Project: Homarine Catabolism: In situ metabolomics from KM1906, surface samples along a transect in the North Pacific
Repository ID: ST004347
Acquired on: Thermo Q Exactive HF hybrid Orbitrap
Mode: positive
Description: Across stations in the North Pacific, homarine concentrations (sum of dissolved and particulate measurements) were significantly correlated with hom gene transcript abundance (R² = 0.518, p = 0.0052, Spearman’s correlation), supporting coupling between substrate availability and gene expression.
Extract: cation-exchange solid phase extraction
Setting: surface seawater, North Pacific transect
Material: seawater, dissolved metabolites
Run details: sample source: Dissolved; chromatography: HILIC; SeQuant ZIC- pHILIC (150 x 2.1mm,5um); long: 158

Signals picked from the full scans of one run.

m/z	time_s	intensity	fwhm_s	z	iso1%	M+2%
144.063	510	2.7e4	15	-	-	-
193.010	511	3.2e4	28	-	-	-
106.075	511	1.8e4	67	-	-	-
134.081	511	1.8e4	29	-	-	-
166.050	512	7.1e4	29	-	-	-
337.983	512	5.1e4	25	-	-	-
105.043	512	5.0e4	25	-	-	-
360.181	512	2.9e4	13	-	-	-
149.035	512	2.1e4	11	-	-	-
158.081	512	2.1e4	28	-	-	-
142.869	512	2.1e4	24	-	-	-
122.031	512	2.1e4	18	-	-	-
71.069	512	1.7e4	15	-	-	-
209.013	512	1.6e4	34	-	-	-
209.154	512	1.5e4	9	-	-	-
174.039	513	2.5e4	24	-	-	-
164.045	513	1.9e4	5	-	-	-
98.090	513	1.8e4	12	-	-	-
123.085	514	7.5e4	21	-	-	-
129.102	514	1.9e4	63	-	-	-
128.071	514	1.7e4	37	-	-	-
137.082	514	1.5e4	17	-	-	-
164.982	515	1.7e4	17	-	-	-
160.023	515	1.6e4	8	-	-	-
71.050	515	1.6e4	16	-	-	-
180.102	516	5.0e4	21	-	-	-
140.082	516	1.8e4	46	-	-	-
148.097	516	4.9e4	31	-	-	-
112.040	516	3.9e4	18	-	-	-
166.086	516	3.0e4	20	-	-	-
84.058	516	2.6e4	37	-	-	-
294.076	516	2.6e4	24	-	-	-
151.097	516	1.7e4	41	-	-	-
251.985	516	1.7e4	32	-	-	-
261.144	516	1.6e4	53	-	-	-
124.040	518	1.9e4	38	-	-	-
397.916	518	1.7e4	27	-	-	-
475.893	518	1.6e4	10	-	-	-
75.094	520	2.6e4	86	-	-	-
184.072	520	2.2e4	18	-	-	-
217.118	521	2.5e4	21	-	-	-
108.081	521	2.0e4	81	-	-	-
111.069	522	3.2e4	20	-	-	-
157.074	522	2.8e4	22	-	-	-
186.072	523	2.5e4	19	-	-	-
79.125	523	1.8e4	17	-	-	-
126.074	523	1.7e4	7	-	-	-
125.130	524	5.4e4	18	-	-	-
378.863	525	2.9e4	31	-	-	-
136.039	525	2.1e4	24	-	-	-
402.884	525	1.9e4	37	-	-	-
230.048	526	2.4e4	16	-	-	-
154.086	526	1.6e4	27	-	-	-
120.066	527	9.2e4	17	-	-	-
170.100	527	3.5e4	16	-	-	-
343.154	527	1.7e4	16	-	-	-
101.060	527	1.5e4	21	-	-	-
479.865	527	1.5e4	19	-	-	-
291.069	528	1.8e4	30	-	-	-
110.060	528	1.6e4	7	-	-	-
200.071	529	7.1e4	16	-	-	-
123.067	529	1.7e4	8	-	-	-
202.144	530	1.6e4	12	-	-	-
203.956	531	1.9e4	19	-	-	-
84.081	531	1.9e4	34	-	-	-
122.072	531	1.8e4	50	-	-	-
196.081	531	1.7e4	28	-	-	-
113.060	531	1.6e4	19	-	-	-
319.055	531	1.6e4	18	-	-	-
210.930	531	1.5e4	7	-	-	-
154.050	531	9.9e4	24	-	-	-
218.936	531	6.9e4	45	-	-	-
316.188	531	2.6e4	46	-	-	-
144.081	531	2.0e4	9	-	-	-
430.025	531	1.9e4	33	-	-	-
125.038	531	1.5e4	32	-	-	-
234.918	532	4.1e4	24	-	-	-
335.978	532	3.6e4	40	-	-	-
107.967	532	3.2e4	39	-	-	-
445.165	532	2.2e4	22	-	-	-
250.129	532	1.8e4	16	-	-	-
71.050	532	1.7e4	15	-	-	-
188.948	532	1.6e4	27	-	-	-
170.154	532	1.5e4	73	-	-	-
229.082	533	2.4e4	20	-	-	-
145.170	533	2.2e4	99	-	-	-
153.077	533	1.6e4	33	-	-	-
227.075	534	2.7e4	15	-	-	-
142.080	534	2.7e4	8	-	-	-
146.081	534	2.0e4	35	-	-	-
105.069	534	2.0e4	9	-	-	-
680.481	534	1.7e4	33	-	-	-
70.041	534	1.6e4	14	-	-	-
155.107	534	1.5e4	17	-	-	-
180.984	535	7.7e4	16	-	-	-
235.042	535	5.8e4	16	-	-	-
212.033	535	4.2e4	37	-	-	-
240.918	535	3.7e4	33	-	-	-
399.891	535	3.0e4	34	-	-	-
268.061	535	2.3e4	43	-	-	-
142.004	535	2.0e4	126	-	-	-
261.144	535	1.6e4	32	-	-	-
174.113	535	1.6e4	6	-	-	-
438.829	535	1.6e4	13	-	-	-
97.065	535	1.5e4	45	-	-	-
97.051	535	1.5e4	15	-	-	-
127.050	536	8.5e4	17	-	-	-
130.134	536	1.6e4	43	-	-	-
251.223	536	1.5e4	9	-	-	-
255.021	537	2.4e4	19	-	-	-
279.903	537	2.0e4	38	-	-	-
107.090	537	1.5e4	7	-	-	-
224.128	538	5.6e4	18	-	-	-
300.885	538	4.2e4	33	-	-	-
228.160	538	2.4e4	19	-	-	-
416.847	538	2.2e4	29	-	-	-
166.975	538	2.1e4	15	-	-	-
552.871	538	1.8e4	20	-	-	-
147.080	538	1.7e4	25	-	-	-
179.064	538	1.7e4	67	-	-	-
161.092	539	3.6e4	15	-	-	-
188.027	539	2.3e4	36	-	-	-
125.082	539	1.8e4	34	-	-	-
175.071	539	1.8e4	12	-	-	-
285.200	539	1.7e4	26	-	-	-
96.033	539	1.6e4	12	-	-	-
357.880	539	1.6e4	15	-	-	-
105.034	539	1.5e4	33	-	-	-
338.870	541	2.2e4	41	-	-	-
100.040	542	4.1e4	19	-	-	-
137.984	542	3.6e4	35	-	-	-
142.080	543	2.4e4	36	-	-	-
118.050	543	2.3e4	15	-	-	-
154.059	543	1.8e4	17	-	-	-
111.081	543	1.8e4	6	-	-	-
239.128	543	1.5e4	9	-	-	-
195.000	544	5.5e4	15	-	-	-
322.910	544	3.0e4	40	-	-	-
156.085	544	2.4e4	8	-	-	-
217.045	544	1.5e4	12	-	-	-
183.965	545	8.4e4	20	-	-	-
168.946	545	4.8e4	31	-	-	-
194.103	545	2.1e4	22	-	-	-
96.958	546	2.2e4	20	-	-	-
209.014	546	1.9e4	16	-	-	-
135.017	546	1.7e4	5	-	-	-
158.137	546	1.6e4	6	-	-	-
356.881	546	6.3e4	34	-	-	-
202.922	546	2.3e4	30	-	-	-
188.128	546	2.2e4	59	-	-	-
174.113	546	1.8e4	38	-	-	-
395.920	546	1.8e4	30	-	-	-
176.140	546	1.7e4	13	-	-	-
397.916	546	1.7e4	13	-	-	-
152.128	546	1.6e4	22	-	-	-
73.065	546	1.5e4	22	-	-	-
128.144	546	1.5e4	22	-	-	-
162.929	547	2.3e4	34	-	-	-
142.086	547	2.0e4	10	-	-	-
304.248	547	1.7e4	67	-	-	-
131.118	548	1.0e5	199	-	-	-
478.865	548	3.6e4	43	-	-	-
145.097	548	2.1e4	37	-	-	-
123.067	548	2.0e4	21	-	-	-
280.900	548	1.8e4	39	-	-	-
251.223	548	1.7e4	18	-	-	-
210.930	548	1.6e4	17	-	-	-
416.374	548	1.5e4	22	-	-	-
167.079	549	3.5e4	17	-	-	-
168.066	549	2.7e4	24	-	-	-
201.092	549	1.9e4	10	-	-	-
98.061	549	1.8e4	19	-	-	-
120.096	550	3.9e4	11	-	-	-
227.276	550	2.0e4	35	-	-	-
140.959	551	7.9e4	20	-	-	-
76.103	551	6.8e4	17	-	-	-
276.895	551	3.0e4	7	-	-	-
256.118	551	2.3e4	15	-	-	-
336.862	551	1.8e4	8	-	-	-
172.072	551	1.7e4	6	-	-	-
289.176	552	1.9e4	15	-	-	-
314.147	552	1.7e4	27	-	-	-
311.905	552	1.6e4	7	-	-	-
156.150	552	1.5e4	23	-	-	-
124.112	553	2.1e4	25	-	-	-
124.100	553	2.0e4	32	-	-	-
372.089	553	1.9e4	9	-	-	-
418.153	554	3.6e4	9	-	-	-
89.060	554	1.5e4	17	-	-	-
73.040	554	1.5e4	26	-	-	-
256.264	555	5.0e4	155	-	-	-
373.095	555	5.0e4	14	-	-	-
351.991	555	4.0e4	14	-	-	-
148.039	555	2.7e4	50	-	-	-
384.359	555	2.0e4	13	-	-	-
153.077	555	1.9e4	10	-	-	-
88.022	555	1.9e4	19	-	-	-
98.919	555	1.8e4	10	-	-	-
137.082	555	1.7e4	24	-	-	-
258.818	555	1.7e4	13	-	-	-
285.200	555	1.5e4	10	-	-	-
96.922	556	4.7e4	29	-	-	-
153.091	556	1.7e4	59	-	-	-
202.108	556	1.7e4	29	-	-	-
294.076	556	1.6e4	20	-	-	-
237.936	557	6.0e4	16	-	-	-
104.024	557	2.9e4	24	-	-	-
184.061	557	2.7e4	27	-	-	-
202.180	557	1.8e4	53	-	-	-
213.094	557	1.7e4	7	-	-	-
190.050	559	5.4e4	24	-	-	-
152.071	559	6.5e4	22	-	-	-
244.061	559	3.8e4	17	-	-	-
212.165	559	1.8e4	36	-	-	-
313.176	559	1.6e4	15	-	-	-
282.031	559	1.5e4	11	-	-	-
112.040	560	6.1e4	14	-	-	-
739.102	560	2.3e4	10	-	-	-
216.940	560	2.2e4	24	-	-	-
85.051	560	2.1e4	48	-	-	-
209.987	560	1.9e4	22	-	-	-
219.941	560	1.7e4	28	-	-	-
257.153	561	6.5e4	26	-	-	-
724.976	561	3.5e4	14	-	-	-
200.008	561	2.0e4	24	-	-	-
155.118	561	1.7e4	43	-	-	-
241.003	561	1.7e4	58	-	-	-
745.093	561	1.5e4	5	-	-	-
71.050	561	1.5e4	45	-	-	-
718.023	562	9.8e4	11	-	-	-
720.020	562	7.7e4	11	-	-	-
97.017	562	7.5e4	29	-	-	-
709.074	562	6.8e4	11	-	-	-
722.017	562	4.8e4	13	-	-	-
720.982	562	3.5e4	12	-	-	-
743.097	562	2.7e4	10	-	-	-
741.098	562	2.4e4	11	-	-	-
520.356	562	2.2e4	36	-	-	-
378.906	562	2.1e4	14	-	-	-
221.938	562	1.9e4	23	-	-	-
146.081	562	1.7e4	16	-	-	-
332.186	562	1.7e4	33	-	-	-
227.103	562	1.6e4	6	-	-	-
227.201	562	1.5e4	10	-	-	-
717.062	563	7.7e4	9	-	-	-
226.107	563	3.9e4	62	-	-	-
191.999	563	1.9e4	14	-	-	-
724.014	563	1.8e4	12	-	-	-
340.048	563	1.8e4	9	-	-	-
158.981	563	1.7e4	26	-	-	-
183.102	563	1.7e4	9	-	-	-
217.118	563	1.7e4	28	-	-	-
680.481	563	1.7e4	16	-	-	-
181.999	563	1.6e4	5	-	-	-
716.026	564	7.5e4	12	-	-	-
714.029	564	4.4e4	13	-	-	-
719.058	564	4.1e4	9	-	-	-
343.006	564	2.7e4	12	-	-	-
746.054	564	2.6e4	12	-	-	-
314.147	564	2.0e4	7	-	-	-
115.051	564	1.9e4	30	-	-	-
737.105	564	1.8e4	7	-	-	-
318.939	564	1.7e4	12	-	-	-
748.051	564	1.7e4	11	-	-	-
270.040	564	1.6e4	13	-	-	-
148.035	565	5.5e4	39	-	-	-
338.050	565	2.7e4	8	-	-	-
174.994	565	2.3e4	25	-	-	-
97.065	565	1.5e4	39	-	-	-
156.984	566	4.5e4	25	-	-	-
722.979	566	3.0e4	15	-	-	-
77.039	566	2.5e4	7	-	-	-
726.972	566	2.2e4	10	-	-	-
161.067	566	2.1e4	18	-	-	-
147.077	566	2.1e4	19	-	-	-
727.934	566	1.7e4	15	-	-	-
284.295	566	1.7e4	19	-	-	-
169.122	566	1.6e4	80	-	-	-
151.097	566	1.6e4	38	-	-	-
718.985	566	1.5e4	11	-	-	-
194.045	567	2.3e4	13	-	-	-
345.003	567	1.9e4	10	-	-	-
744.057	567	1.9e4	11	-	-	-
288.156	567	1.6e4	12	-	-	-
149.129	568	1.8e4	14	-	-	-
220.030	568	1.8e4	19	-	-	-
84.081	568	1.5e4	18	-	-	-
198.011	569	6.0e4	25	-	-	-
245.186	569	5.4e4	19	-	-	-
121.975	569	3.7e4	16	-	-	-
161.063	569	2.3e4	13	-	-	-
136.076	569	1.5e4	26	-	-	-
231.875	570	2.4e4	17	-	-	-
166.086	571	3.7e4	19	-	-	-
205.993	572	2.8e4	14	-	-	-
233.872	572	2.4e4	22	-	-	-
263.952	572	1.8e4	23	-	-	-
456.883	572	1.7e4	32	-	-	-
133.105	573	8.3e4	18	-	-	-
349.994	573	5.0e4	30	-	-	-
244.118	573	4.9e4	44	-	-	-
294.033	573	4.3e4	34	-	-	-
254.824	573	2.7e4	26	-	-	-
258.818	573	2.4e4	9	-	-	-
141.029	573	2.3e4	11	-	-	-
409.950	573	2.3e4	29	-	-	-
116.127	573	1.7e4	28	-	-	-
366.373	573	1.6e4	16	-	-	-
138.907	574	6.4e4	30	-	-	-
140.904	574	5.0e4	28	-	-	-
196.865	574	4.1e4	29	-	-	-
256.821	574	3.7e4	18	-	-	-
407.953	574	2.5e4	30	-	-	-
193.095	574	1.5e4	4	-	-	-
221.140	575	2.6e4	12	-	-	-
173.916	575	1.5e4	23	-	-	-
189.950	576	2.6e4	16	-	-	-
213.094	576	2.0e4	72	-	-	-
314.779	576	1.9e4	18	-	-	-
106.053	576	1.9e4	21	-	-	-
340.348	576	1.8e4	44	-	-	-
107.061	576	1.7e4	6	-	-	-
285.200	576	1.6e4	18	-	-	-
292.036	576	1.0e5	34	-	-	-
214.943	576	3.0e4	24	-	-	-
376.898	576	1.7e4	12	-	-	-
101.060	576	1.6e4	25	-	-	-
198.862	577	3.9e4	30	-	-	-
191.948	577	3.8e4	14	-	-	-
148.097	577	2.8e4	25	-	-	-
312.872	577	1.6e4	7	-	-	-
211.108	577	1.6e4	8	-	-	-
105.068	578	1.8e4	24	-	-	-
476.857	578	1.7e4	12	-	-	-
170.118	578	1.6e4	7	-	-	-
140.959	579	9.6e4	87	-	-	-
104.107	579	4.7e4	40	-	-	-
276.895	579	3.8e4	11	-	-	-
336.862	579	2.6e4	9	-	-	-
77.039	579	2.3e4	12	-	-	-
458.847	579	2.2e4	36	-	-	-
142.996	579	1.8e4	17	-	-	-
354.872	579	1.8e4	4	-	-	-
128.071	580	1.7e4	8	-	-	-
151.062	581	1.0e5	16	-	-	-
395.920	581	2.3e4	38	-	-	-
353.936	581	2.2e4	14	-	-	-
160.097	581	2.1e4	24	-	-	-
117.103	581	2.0e4	139	-	-	-
106.075	581	1.7e4	72	-	-	-
155.950	581	1.5e4	8	-	-	-
134.081	582	1.0e5	15	-	-	-
399.109	582	2.9e4	41	-	-	-
277.098	582	2.4e4	6	-	-	-
414.839	582	2.4e4	6	-	-	-
436.342	582	1.9e4	30	-	-	-
227.271	582	1.9e4	46	-	-	-
90.055	582	1.6e4	62	-	-	-
145.097	582	1.5e4	8	-	-	-
198.149	582	1.5e4	35	-	-	-
255.021	583	1.8e4	11	-	-	-
261.144	583	1.7e4	12	-	-	-
157.170	583	1.6e4	51	-	-	-
122.072	583	1.5e4	13	-	-	-
369.135	584	1.6e4	15	-	-	-
384.359	584	1.5e4	27	-	-	-
187.144	585	3.5e4	22	-	-	-
202.180	585	1.8e4	26	-	-	-
117.139	585	1.7e4	9	-	-	-
209.013	586	1.9e4	16	-	-	-
179.074	587	3.2e4	17	-	-	-
184.035	587	2.7e4	16	-	-	-
196.976	587	2.2e4	16	-	-	-
300.977	587	2.0e4	13	-	-	-
222.950	587	1.7e4	59	-	-	-
294.877	587	1.7e4	10	-	-	-
343.154	587	1.5e4	19	-	-	-
146.980	588	8.5e4	203	-	-	-
138.047	588	2.7e4	18	-	-	-
136.047	589	6.3e4	17	-	-	-
266.101	589	2.0e4	78	-	-	-
123.067	589	1.9e4	21	-	-	-
142.080	590	1.8e4	9	-	-	-
68.050	590	1.5e4	22	-	-	-
63.027	590	3.1e4	18	-	-	-
201.087	590	1.6e4	10	-	-	-
234.911	590	1.6e4	7	-	-	-
114.055	590	1.5e4	16	-	-	-
162.053	591	2.4e4	12	-	-	-
179.064	591	1.9e4	20	-	-	-
96.033	591	1.8e4	80	-	-	-
261.121	592	4.1e4	88	-	-	-
178.107	592	4.1e4	22	-	-	-
171.068	592	4.0e4	15	-	-	-
183.161	592	4.0e4	55	-	-	-
126.053	592	3.0e4	63	-	-	-
226.035	592	2.0e4	25	-	-	-
357.099	592	1.7e4	23	-	-	-
146.092	592	1.7e4	7	-	-	-
188.128	592	1.6e4	24	-	-	-
